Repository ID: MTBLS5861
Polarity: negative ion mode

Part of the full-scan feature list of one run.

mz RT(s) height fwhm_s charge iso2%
823.567 646 9.0e5 15 1 53
904.624 646 8.6e5 10 - -
890.629 646 7.2e5 21 - -
862.835 647 3.0e5 20 - -
868.613 649 3.3e5 11 1 18
862.734 651 4.1e5 18 1 27
889.825 651 3.8e5 21 - -
889.857 651 3.5e5 16 1 9
862.633 652 2.0e6 15 - -
888.651 652 2.0e6 13 - -
792.552 652 6.0e5 15 1 -
790.538 652 5.7e5 18 1 -
790.585 652 5.6e5 8 1 9
889.711 652 5.6e5 18 1 8
862.902 652 4.0e5 13 1 -
790.722 652 3.7e5 10 1 4
863.837 652 3.3e5 13 1 7
790.621 652 2.9e5 12 1 16
863.626 654 1.5e6 20 1 -
889.640 654 1.5e6 18 1 45
742.544 654 5.5e5 16 1 -
888.752 654 4.6e5 20 1 28
888.922 654 4.5e5 15 1 13
863.697 654 4.2e5 18 1 9
790.559 657 6.4e5 13 - -
862.868 657 5.4e5 15 - -
863.803 657 3.8e5 18 - -
766.560 661 6.9e5 10 - -
888.886 661 4.9e5 18 - -
880.813 662 3.8e5 11 1 7
862.801 662 3.6e5 23 - -
766.620 662 2.9e5 10 1 9
766.534 664 6.1e5 10 - -
880.704 664 5.5e5 8 1 12
766.586 664 4.7e5 11 1 6
888.854 664 3.8e5 23 - -
888.821 664 3.6e5 25 - -
766.718 664 3.2e5 10 1 -
880.847 664 2.7e5 8 1 9
728.609 664 2.6e5 11 1 16
880.630 665 1.4e6 16 1 51
816.582 665 6.7e5 18 1 29
881.671 665 3.9e5 10 1 -
907.643 665 3.9e5 26 - -
729.555 665 3.2e5 11 1 16
880.746 665 2.4e5 10 1 22
767.546 667 7.7e5 16 1 18
789.578 667 2.5e5 11 - -
674.516 672 4.0e5 13 1 -
892.748 672 3.5e5 16 1 28
865.578 674 6.5e5 18 1 33
888.628 674 6.0e5 13 - -
918.640 674 4.7e5 15 1 24
892.918 674 4.0e5 10 1 12
893.819 674 3.7e5 15 1 6
864.816 674 3.6e5 15 - -
893.851 674 3.2e5 10 1 6
892.628 675 1.5e6 23 1 70
893.709 675 4.6e5 13 1 7
865.638 677 1.3e6 18 1 34
892.881 677 4.6e5 13 1 10
864.669 679 5.6e5 18 - -
864.708 679 4.5e5 13 1 17
892.850 679 4.2e5 18 - -
864.849 679 4.0e5 10 1 8
865.817 679 3.0e5 11 1 5
864.882 679 2.9e5 10 1 8
864.749 679 2.6e5 13 1 28
890.661 680 6.6e5 10 - -
751.552 680 4.3e5 13 - -
892.817 680 3.9e5 21 - -
700.534 682 8.6e5 20 1 45
726.543 682 5.3e5 13 - -
774.589 685 8.7e5 16 - -
877.636 688 1.1e6 23 1 -
774.547 688 9.1e5 18 - -
876.629 688 9.1e5 26 - -
775.567 688 6.4e5 6 - -
902.645 688 5.8e5 21 1 32
777.566 688 5.1e5 21 - -
876.672 688 4.7e5 18 - -
775.541 688 3.9e5 6 - -
774.625 688 3.6e5 13 1 19
876.816 688 3.5e5 15 1 5
774.757 688 3.2e5 10 1 6
876.710 688 3.1e5 15 1 13
774.663 688 2.2e5 13 1 -
771.623 690 7.0e5 20 1 18
774.726 690 3.6e5 13 1 6
775.596 690 2.4e5 13 1 -
820.613 692 7.3e5 20 1 33
625.563 692 6.0e5 18 - -
746.575 692 5.9e5 18 1 19
726.591 692 3.2e5 11 1 6
727.552 693 7.2e5 20 1 17
770.609 693 3.9e5 8 - -
770.635 693 3.5e5 8 - -
817.649 693 2.9e5 16 1 14
743.611 693 2.8e5 13 1 13
770.664 693 2.3e5 11 1 -
726.563 695 1.2e6 10 - -
776.560 695 7.5e5 23 - -
564.576 695 6.0e5 13 1 4
624.561 697 8.2e5 20 - -
565.543 697 8.1e5 20 1 10
564.532 697 6.3e5 15 - -
564.554 697 4.1e5 13 - -
564.689 697 3.7e5 13 1 3
564.605 697 3.6e5 13 1 5
796.635 697 2.8e5 18 1 -
626.567 697 2.6e5 15 1 -
751.553 698 7.6e5 15 1 18
750.592 698 3.8e5 8 1 -
750.720 698 2.7e5 7 1 -
750.550 700 9.8e5 15 - -
894.640 702 4.8e5 10 1 28
906.939 703 6.5e5 20 - -
846.628 703 6.4e5 18 1 25
772.591 703 4.7e5 15 1 -
907.731 703 4.3e5 20 - -
907.868 703 3.9e5 20 - -
907.638 705 1.4e6 20 1 53
718.543 706 4.7e5 20 1 13
907.031 708 3.6e5 13 2 -
906.628 710 1.1e6 16 - -
906.990 710 8.2e5 12 1 12
907.940 710 5.6e5 15 1 10
906.734 710 3.9e5 13 - -
910.648 710 3.9e5 20 1 -
908.727 710 3.7e5 16 1 8
907.130 710 2.8e5 13 3 -
908.061 710 2.2e5 16 1 29
906.838 711 7.5e5 16 1 54
932.656 711 4.0e5 18 1 23
907.423 711 2.2e5 16 3 -
907.697 713 5.0e5 21 - -
906.770 715 6.1e5 20 1 -
906.898 715 5.0e5 11 1 -
906.868 715 3.8e5 21 - -
908.655 716 1.3e6 23 - -
754.625 716 4.9e5 13 1 17
879.647 716 4.1e5 15 1 12
907.656 718 1.3e6 10 - -
851.598 720 8.1e5 18 1 53
745.563 720 5.1e5 13 1 6
794.575 720 4.9e5 13 1 17
890.870 720 3.8e5 10 - -
877.613 720 2.4e5 15 - -
891.727 721 5.5e5 10 - -
772.636 721 4.9e5 15 1 17
891.902 721 4.6e5 26 - -
744.558 724 6.1e5 18 - -
891.870 726 4.8e5 28 - -
892.120 726 3.5e5 15 1 -
890.991 729 1.0e6 10 1 10
916.661 729 4.8e5 28 1 -
891.771 729 4.7e5 23 1 18
892.841 729 3.7e5 26 1 8
891.131 729 2.9e5 20 3 -
891.520 729 2.7e5 21 1 27
890.742 729 2.6e5 16 2 -
891.421 729 2.5e5 21 1 -
891.171 729 2.4e5 15 1 38
890.632 731 1.1e6 23 1 -
893.650 731 7.9e5 23 - -
892.871 731 3.3e5 18 1 10
892.230 731 2.8e5 15 2 -
891.942 733 6.1e5 21 1 10
891.566 733 2.9e5 23 2 -
890.842 738 8.0e5 23 1 -
891.653 739 1.5e6 18 1 -
784.636 739 6.2e5 18 1 25
890.774 739 6.1e5 28 - -
890.940 741 5.1e5 28 - -
810.651 741 3.1e5 26 1 -
891.727 742 4.8e5 10 - -
890.679 744 1.9e6 13 - -
893.653 746 6.6e5 26 - -
816.661 746 2.7e5 13 1 17
908.661 747 1.2e6 20 1 48
756.640 747 3.9e5 11 1 16
757.587 751 5.6e5 16 1 19
817.609 751 5.4e5 15 1 -
283.265 751 3.1e5 20 1 3
255.233 751 2.2e5 20 1 -
920.654 754 8.6e5 28 - -
894.657 754 6.8e5 23 - -
845.616 754 5.8e5 21 1 -
870.627 754 2.9e5 18 1 -
892.851 756 3.5e5 26 - -
892.671 757 1.4e6 8 - -
703.551 757 6.0e5 20 1 -
892.886 757 3.5e5 20 - -
921.659 759 6.9e5 25 1 24
893.609 759 3.7e5 20 1 20
702.547 762 7.1e5 23 - -
844.610 762 6.1e5 28 - -
892.919 764 4.6e5 15 1 8
893.853 764 3.4e5 18 1 5
892.655 765 9.0e5 18 - -
895.666 765 5.6e5 21 1 8
892.957 765 2.8e5 11 1 13
893.887 765 2.7e5 13 1 6
893.668 767 9.4e5 16 - -
892.739 767 5.8e5 20 1 21
892.695 767 5.7e5 15 - -
778.580 769 6.7e5 21 1 30
728.566 770 9.1e5 20 - -
729.568 770 7.2e5 26 1 15
893.711 770 4.3e5 25 - -
892.783 770 2.8e5 21 - -
728.607 770 2.7e5 15 1 5
892.670 772 1.4e6 7 - -
800.655 777 8.4e5 33 - -
799.836 777 4.0e5 26 - -
754.580 779 6.4e5 35 1 25
904.661 779 5.5e5 28 1 -
799.703 779 4.0e5 28 - -
798.934 780 5.6e5 21 - -
799.868 780 3.8e5 21 - -
798.864 782 4.0e5 28 - -
798.770 785 6.2e5 23 1 -
858.673 785 5.2e5 25 1 -
798.704 785 2.9e5 7 - -
799.650 787 1.0e6 26 - -
799.933 787 6.2e5 15 1 -
800.836 787 3.6e5 18 - -
799.982 787 3.3e5 18 1 -
800.737 787 3.2e5 18 - -
799.111 787 3.0e5 16 1 34
799.420 787 2.5e5 18 1 15
798.639 788 1.1e6 18 3 -
798.835 788 5.2e5 28 - -
799.018 788 4.1e5 13 2 -
799.386 788 2.4e5 18 2 -
799.150 788 2.3e5 13 3 -
825.672 790 8.5e5 30 - -
801.663 790 6.2e5 26 - -
824.710 790 4.5e5 17 1 -
824.655 790 4.3e5 13 - -
798.902 790 4.1e5 18 - -
618.587 790 3.7e5 23 1 -
824.848 790 2.8e5 15 1 6
824.747 790 2.3e5 17 1 -
824.683 793 7.2e5 13 - -
592.571 793 5.7e5 13 1 14
799.736 793 4.4e5 25 - -
652.592 793 3.2e5 12 1 11
861.648 795 6.2e5 36 1 -
636.597 795 2.4e5 18 1 -
934.671 798 7.3e5 13 1 49
858.629 798 6.6e5 10 1 28
798.693 798 4.6e5 10 - -
871.669 798 3.7e5 7 1 24
845.653 798 3.5e5 8 1 20
746.575 798 2.7e5 8 1 12
808.673 800 1.4e6 17 - -
810.680 800 6.9e5 12 - -
868.694 800 6.3e5 10 1 28
808.749 800 6.0e5 8 1 11
842.678 800 6.0e5 10 1 -
782.732 800 4.6e5 8 1 -
782.866 800 4.1e5 7 1 -
808.886 800 3.6e5 7 1 -
809.854 800 3.2e5 7 1 -
808.853 800 3.1e5 8 - -
808.918 800 2.8e5 7 1 9
808.789 800 2.7e5 8 1 21
782.898 800 2.6e5 7 1 -
782.771 800 2.6e5 8 1 -
879.630 802 6.3e5 12 1 33
772.591 802 6.0e5 12 1 24
782.697 802 5.7e5 8 1 14
906.659 802 3.8e5 10 1 20
782.834 802 3.8e5 10 1 -
743.598 802 2.4e5 8 1 11
801.677 803 1.6e6 12 1 30
800.785 803 5.6e5 10 1 21
800.944 803 5.4e5 8 1 12
801.751 803 4.4e5 10 1 11
905.646 803 4.0e5 10 - -
863.663 803 3.6e5 10 1 17
860.689 803 3.6e5 10 1 18
800.995 803 2.8e5 5 2 -
802.721 803 2.5e5 8 1 -
620.602 803 2.4e5 10 1 10
918.677 805 5.3e5 12 1 -
801.915 805 4.3e5 7 1 7
801.542 805 2.5e5 8 3 -
800.911 807 4.8e5 10 - -
801.851 807 3.8e5 12 1 -
800.879 807 3.7e5 10 - -
812.998 808 8.8e5 7 1 9
812.915 808 5.5e5 12 1 18
838.684 808 5.4e5 12 1 22
812.851 808 5.2e5 12 1 60
813.952 808 4.8e5 8 1 9
813.551 808 4.0e5 8 3 -
632.603 808 3.4e5 10 1 -
812.882 808 3.3e5 12 2 -
800.849 808 3.3e5 10 - -
814.753 808 3.1e5 10 1 6
813.443 808 2.7e5 8 1 17
813.131 808 2.6e5 5 1 -
872.646 810 8.1e5 10 1 54
785.673 810 6.4e5 10 1 12
812.786 810 6.4e5 12 1 27
812.949 810 5.6e5 12 - -
872.689 810 4.8e5 10 - -
875.663 810 4.6e5 10 1 18
813.038 810 3.3e5 8 - -
814.720 810 2.9e5 13 1 7
784.668 812 7.6e5 22 - -
785.615 812 3.4e5 8 1 16
844.694 812 3.0e5 8 1 18
813.674 813 1.4e6 15 - -
796.674 813 9.9e5 8 1 65
756.598 813 9.7e5 12 - -
757.599 813 7.7e5 10 1 17
815.681 813 6.9e5 17 1 11
730.581 813 6.5e5 7 1 -
856.694 813 3.7e5 7 1 19
822.688 813 3.5e5 7 1 -
756.639 813 2.8e5 7 1 -
796.717 813 2.7e5 7 1 13
826.732 815 7.7e5 10 3 -
782.612 815 2.8e5 10 1 -
889.680 817 3.5e5 17 - -
826.759 817 2.9e5 10 2 -
827.683 818 1.4e6 15 - -
827.969 818 7.0e5 10 - -
886.705 818 5.5e5 13 1 -
827.189 818 5.0e5 8 - -
852.700 818 4.0e5 13 1 -
828.879 818 3.9e5 18 - -
827.526 818 3.4e5 13 2 -
827.154 818 3.3e5 13 1 31
828.091 818 2.7e5 7 - -
828.061 818 2.7e5 7 - -
827.364 818 2.6e5 12 2 -
828.203 818 2.6e5 10 3 -
827.499 818 2.3e5 13 1 -
826.666 820 1.2e6 7 - -
826.970 820 5.9e5 15 2 -
827.575 820 5.7e5 13 1 -
646.618 820 4.5e5 13 1 -
828.135 820 2.6e5 10 - -
827.018 822 9.4e5 10 1 14
827.728 822 8.3e5 20 - -
827.806 822 5.1e5 13 1 -
826.935 822 4.8e5 12 2 -
828.696 823 1.6e6 23 1 -
826.899 823 4.7e5 15 1 -
826.868 823 4.6e5 18 - -
828.945 823 3.6e5 12 1 9
811.699 825 1.4e6 12 - -
829.745 825 6.2e5 10 1 -
827.761 825 5.0e5 5 - -
810.934 825 4.8e5 8 1 -
811.872 825 4.0e5 10 - -
828.909 825 3.7e5 15 - -
810.804 825 3.6e5 10 1 -
811.769 825 3.2e5 12 - -
829.881 825 3.0e5 8 - -
810.970 825 2.8e5 7 1 -
840.714 827 1.4e6 8 - -
870.710 827 6.1e5 13 1 -
810.903 827 2.9e5 12 1 -
812.707 828 1.6e6 12 1 37
840.698 828 9.3e5 13 - -
841.704 828 9.0e5 15 1 -
830.703 828 6.4e5 15 1 8
812.882 828 3.4e5 10 1 -
810.870 828 3.2e5 12 - -
873.687 828 3.2e5 15 1 -
840.882 828 3.0e5 8 1 -
812.779 828 2.8e5 10 1 13
840.779 828 2.4e5 10 1 16
758.612 830 8.6e5 14 - -
824.701 830 6.3e5 15 - -
872.723 830 4.9e5 10 1 18
840.742 830 4.2e5 10 1 13
664.629 830 4.1e5 14 1 -
634.618 830 2.8e5 10 1 -
855.716 832 8.9e5 15 - -
759.613 832 7.0e5 12 1 25
825.706 832 5.9e5 12 - -
784.623 832 4.9e5 15 - -
875.700 832 2.9e5 14 1 20
785.619 833 7.6e5 26 - -
1026.780 833 6.4e5 14 1 51
784.637 833 3.2e5 7 - -
810.644 833 2.3e5 7 - -
854.834 833 2.3e5 9 1 25
917.711 835 4.9e5 10 1 -
854.793 835 3.9e5 9 1 15
854.900 835 3.9e5 7 1 6
904.705 835 2.9e5 14 1 25
854.933 835 2.5e5 7 1 10
648.634 837 6.6e5 12 - -
